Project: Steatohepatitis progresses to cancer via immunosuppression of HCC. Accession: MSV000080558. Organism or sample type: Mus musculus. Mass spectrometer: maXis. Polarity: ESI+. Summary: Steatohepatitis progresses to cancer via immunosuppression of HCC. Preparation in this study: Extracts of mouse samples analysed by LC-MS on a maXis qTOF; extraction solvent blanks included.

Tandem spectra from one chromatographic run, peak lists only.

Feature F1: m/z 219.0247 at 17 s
80.949;5|82.944;17|87.976;5|90.975;10|98.062;6|130.044;6|130.085;6|133.064;5|146.064;4|149.990;20|150.010;15|150.976;3|151.016;5|159.054;7|177.060;13|202.068;6|203.034;4|219.025;100

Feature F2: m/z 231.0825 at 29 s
84.087;9|86.096;69|100.079;5|101.004;6|118.083;7|120.065;8|125.065;6|125.986;6|132.099;22|140.000;5|144.980;4|149.065;7|153.069;8|155.079;6|164.983;5|172.097;5|174.086;8|183.947;8|188.033;6|188.106;8|190.999;5|198.971;6|199.028;8|204.994;7|205.972;6|206.079;7|213.071;4|231.082;100

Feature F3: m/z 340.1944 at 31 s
85.026;3|86.095;11|97.033;3|109.023;2|110.073;4|132.101;100|133.103;11|136.074;3|158.008;2|159.028;6|167.180;2|176.972;2|187.104;2|193.005;3|198.085;2|200.018;3|205.122;2|207.083;2|215.139;3|222.096;2|229.142;3|243.148;3|275.056;3|281.036;2|284.981;4|305.081;3|338.103;4|338.165;2

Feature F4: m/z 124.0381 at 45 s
79.052;10|124.039;100

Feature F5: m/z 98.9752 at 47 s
87.003;15|98.975;100

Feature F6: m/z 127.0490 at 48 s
84.960;49|102.971;4|110.028;4|119.072;5|121.012;5|127.048;100

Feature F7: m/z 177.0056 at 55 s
98.976;88|99.048;3|102.046;9|104.054;11|116.973;8|116.986;10|130.993;8|131.016;7|132.959;8|134.944;9|134.999;5|141.949;7|141.990;9|142.945;11|144.006;4|149.013;20|149.061;5|152.950;7|153.007;9|157.981;7|158.992;13|159.943;14|160.073;100|160.951;7|161.078;5|177.005;38

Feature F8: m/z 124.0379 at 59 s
123.055;50|124.037;100|124.086;5

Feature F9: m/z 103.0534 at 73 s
102.061;9|102.127;6|102.895;3|102.970;11|103.025;5|103.055;100

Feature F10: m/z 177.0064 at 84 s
84.078;10|86.093;8|87.977;9|98.976;100|114.966;8|116.982;41|118.970;8|120.035;7|120.079;7|130.996;9|133.889;10|134.994;18|136.951;9|137.021;9|140.957;7|149.009;22|152.966;8|157.977;6|158.043;9|158.956;8|158.975;6|159.003;13|159.970;8|160.949;7|164.028;9|167.011;6|171.964;11|177.006;62

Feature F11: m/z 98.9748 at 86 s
90.949;12|98.975;100

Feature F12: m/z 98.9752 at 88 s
74.956;8|98.975;100

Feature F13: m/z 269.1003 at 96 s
76.041;21|83.087;24|87.101;24|117.055;26|126.054;36|129.102;38|130.089;25|137.017;26|138.996;37|140.003;24|147.115;37|153.041;100|155.079;66|159.078;27|161.037;26|173.093;42|186.077;33|193.098;24|207.058;34|207.078;40|222.042;21|224.153;37|227.231;22|230.012;21|236.097;51|262.140;32|265.177;29|269.101;86

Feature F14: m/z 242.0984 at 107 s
84.045;10|84.080;15|86.101;14|104.045;7|110.071;15|127.052;10|129.117;8|130.083;8|136.056;8|137.021;6|140.040;6|147.112;17|156.079;12|158.978;5|159.007;5|167.031;7|171.065;5|177.001;8|177.953;6|190.066;7|199.021;8|211.109;11|212.121;5|223.097;6|225.158;9|229.154;11|240.139;6|242.097;100

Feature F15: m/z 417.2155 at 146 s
86.096;53|129.102;45|136.074;26|143.116;34|155.083;19|171.113;16|173.093;36|173.128;17|185.126;18|187.140;16|197.090;16|201.124;27|213.155;32|215.133;16|219.133;25|229.120;21|233.151;20|247.123;26|270.144;49|284.193;21|286.177;18|299.171;16|302.158;20|408.187;17|414.749;16|415.198;26|415.253;28|417.217;100

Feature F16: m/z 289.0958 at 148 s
86.096;11|109.030;3|120.079;3|132.071;4|136.074;5|142.071;4|143.092;4|144.053;3|156.079;3|158.082;3|159.068;5|160.074;9|197.068;5|209.043;4|211.133;3|213.107;5|215.140;4|218.093;3|221.030;4|225.047;3|230.127;4|242.100;3|244.073;6|244.158;4|257.781;5|273.147;3|287.160;4|289.096;100

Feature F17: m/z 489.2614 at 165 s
86.097;67|116.073;52|120.080;58|136.076;31|153.098;24|159.086;26|169.096;22|171.075;22|173.097;28|173.127;24|191.115;28|201.110;24|211.105;25|211.143;45|213.121;25|213.155;29|215.135;72|233.130;44|243.125;24|244.131;38|260.153;36|339.167;22|372.190;42|373.188;25|374.194;26|486.300;23|487.253;66|489.259;100

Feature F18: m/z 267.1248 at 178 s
95.086;5|119.081;4|121.062;5|134.044;4|140.985;6|146.095;4|153.070;9|154.984;4|157.063;11|158.072;6|159.077;8|164.107;5|170.068;7|171.088;6|178.064;5|182.044;4|187.073;16|196.093;6|203.070;10|204.078;11|237.107;7|239.137;78|240.071;6|240.135;10|243.086;5|249.111;100|250.113;15|252.127;7

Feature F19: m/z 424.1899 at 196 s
116.074;3|120.082;5|121.093;2|124.075;14|162.095;2|167.067;4|168.134;2|180.068;2|180.101;95|181.102;6|196.094;2|197.136;5|213.105;3|303.169;100|304.172;22|347.217;2|408.219;2|421.892;2|422.172;2|422.230;3

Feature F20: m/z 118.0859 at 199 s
117.964;11|118.086;100

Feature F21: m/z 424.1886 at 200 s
86.097;20|124.076;11|136.077;10|180.064;6|180.100;84|181.104;6|182.023;6|199.179;5|230.111;5|249.118;7|254.080;7|263.157;6|271.097;5|281.115;7|285.127;6|291.170;6|294.090;5|299.113;7|299.132;6|303.169;100|304.153;6|304.172;9|309.104;6|327.129;31|369.252;6|387.169;6|414.674;6|422.228;9

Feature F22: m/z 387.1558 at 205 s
86.099;5|99.025;4|121.089;8|131.048;5|134.096;9|136.072;4|138.090;5|167.074;6|180.100;100|181.104;16|243.114;5|258.993;5|273.122;5|276.994;5|279.130;4|303.162;6|305.179;14|306.186;8|322.654;5|324.172;6|341.173;5|349.197;4|373.132;7|378.175;4|383.893;5|385.117;5|385.173;6|385.224;10

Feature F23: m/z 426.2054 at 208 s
133.101;9|136.076;9|171.116;9|175.077;9|180.101;100|181.106;24|195.115;9|196.127;9|197.136;7|211.148;9|217.072;7|221.151;12|235.167;10|271.170;7|277.196;7|301.118;8|305.182;68|335.236;11|353.249;13|354.247;9|371.259;17|372.260;17|375.188;7|389.266;42|390.275;7|407.272;12|424.184;21|424.232;9

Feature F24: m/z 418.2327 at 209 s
86.095;14|155.049;6|159.093;11|170.059;7|187.085;7|188.067;8|204.097;5|207.080;6|209.105;8|213.160;11|227.111;13|229.162;7|235.102;9|238.071;7|245.134;6|255.065;7|255.112;9|258.161;11|311.191;6|313.160;8|321.180;22|398.171;10|400.159;6|400.193;7|402.211;6|415.691;6|416.231;10|418.232;100

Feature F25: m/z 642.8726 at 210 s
86.102;8|116.068;8|120.079;11|136.074;13|171.114;8|181.096;10|187.105;7|195.075;10|199.104;6|200.139;6|211.142;8|212.101;7|219.112;7|254.115;6|255.142;7|295.139;14|417.210;8|481.195;8|537.837;5|545.597;6|585.859;7|634.369;7|639.823;10|640.345;6|640.591;6|641.244;10|641.319;11|642.869;100

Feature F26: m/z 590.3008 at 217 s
86.097;7|120.080;15|136.074;4|143.114;4|155.117;6|167.068;3|169.132;5|178.092;4|183.086;4|187.117;4|201.123;4|203.121;10|211.141;4|213.122;100|214.126;8|215.140;8|217.129;4|231.121;12|235.108;4|343.169;5|360.192;9|475.237;5|583.824;4|587.224;4|587.287;4|587.814;4|588.286;4|590.306;54

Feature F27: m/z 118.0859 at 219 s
106.001;11|118.086;100

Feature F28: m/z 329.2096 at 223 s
83.085;17|86.097;22|125.100;13|136.078;16|145.102;13|147.114;31|159.117;38|169.100;14|171.117;26|177.088;24|195.136;26|197.125;13|200.118;15|208.067;14|211.114;16|228.134;15|253.194;37|254.199;23|260.324;15|265.202;17|305.094;18|309.203;32|311.197;24|313.144;26|313.178;22|321.666;14|327.157;17|329.210;100

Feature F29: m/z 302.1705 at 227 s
124.076;20|125.082;15|125.876;25|126.125;17|135.115;17|137.062;18|145.099;15|148.077;16|149.090;21|161.090;20|166.066;17|180.099;72|181.132;14|193.134;22|212.926;20|215.071;16|234.088;19|242.086;14|249.113;14|252.076;16|253.966;19|254.163;19|257.120;17|257.148;100|262.090;24|271.093;17|285.179;28|291.679;20

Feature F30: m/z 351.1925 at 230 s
86.096;8|136.075;14|137.081;4|145.062;4|147.115;5|150.090;4|159.117;7|163.095;5|164.069;97|181.058;4|182.080;100|191.102;4|203.102;4|216.178;4|224.121;6|226.055;7|241.199;4|251.182;5|289.157;5|299.200;5|301.112;4|317.172;7|329.133;7|331.184;6|333.083;4|333.168;5|338.039;5|349.199;12
